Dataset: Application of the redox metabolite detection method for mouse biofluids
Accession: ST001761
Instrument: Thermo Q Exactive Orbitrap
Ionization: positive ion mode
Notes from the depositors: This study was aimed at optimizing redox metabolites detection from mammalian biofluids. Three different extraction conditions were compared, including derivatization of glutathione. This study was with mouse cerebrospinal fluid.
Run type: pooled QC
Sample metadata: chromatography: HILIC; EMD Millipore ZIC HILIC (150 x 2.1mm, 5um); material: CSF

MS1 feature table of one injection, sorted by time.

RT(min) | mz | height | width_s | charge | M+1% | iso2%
14.92 | 196.967 | 1.6e4 | 18 | - | - | -
14.92 | 240.096 | 1.5e4 | 14 | - | - | -
14.94 | 237.169 | 3.2e4 | 153 | - | - | -
14.94 | 203.223 | 3.2e4 | 75 | - | - | -
14.94 | 103.131 | 2.9e4 | 128 | - | - | -
14.94 | 142.134 | 2.7e4 | 68 | - | - | -
14.94 | 832.238 | 2.3e4 | 18 | 1 | 84 | -
14.94 | 358.979 | 2.2e4 | 66 | - | - | -
14.94 | 208.133 | 2.2e4 | 9 | - | - | -
14.94 | 194.154 | 2.2e4 | 18 | - | - | -
14.94 | 189.148 | 2.1e4 | 29 | - | - | -
14.94 | 708.487 | 2.0e4 | 21 | - | - | -
14.94 | 344.227 | 1.8e4 | 21 | - | - | -
14.94 | 137.046 | 1.8e4 | 17 | - | - | -
14.94 | 425.287 | 1.7e4 | 23 | - | - | -
14.94 | 166.086 | 1.4e4 | 17 | - | - | -
14.97 | 152.118 | 2.6e4 | 36 | - | - | -
14.97 | 210.112 | 1.8e4 | 11 | - | - | -
14.97 | 144.175 | 1.8e4 | 23 | - | - | -
14.99 | 308.279 | 2.3e4 | 33 | - | - | -
14.99 | 362.210 | 2.1e4 | 30 | - | - | -
14.99 | 251.978 | 1.7e4 | 29 | - | - | -
15.02 | 153.102 | 2.2e4 | 15 | - | - | -
15.04 | 109.076 | 2.1e4 | 33 | - | - | -
15.04 | 422.865 | 1.6e4 | 9 | - | - | -
15.07 | 187.945 | 1.7e4 | 27 | - | - | -
15.09 | 261.121 | 2.3e4 | 60 | - | - | -
15.09 | 290.268 | 1.8e4 | 30 | - | - | -
15.09 | 137.096 | 1.7e4 | 20 | - | - | -
15.09 | 254.994 | 1.5e4 | 20 | - | - | -
15.09 | 124.076 | 1.4e4 | 11 | - | - | -
15.12 | 203.143 | 1.9e4 | 12 | - | - | -
15.14 | 165.091 | 1.8e4 | 23 | - | - | -
15.17 | 153.139 | 2.3e4 | 24 | - | - | -
15.17 | 174.112 | 2.2e4 | 32 | - | - | -
15.17 | 292.908 | 1.9e4 | 9 | - | - | -
15.17 | 136.076 | 1.8e4 | 38 | - | - | -
15.19 | 115.075 | 2.5e4 | 94 | - | - | -
15.19 | 322.909 | 2.0e4 | 33 | - | - | -
15.19 | 118.123 | 1.9e4 | 9 | - | - | -
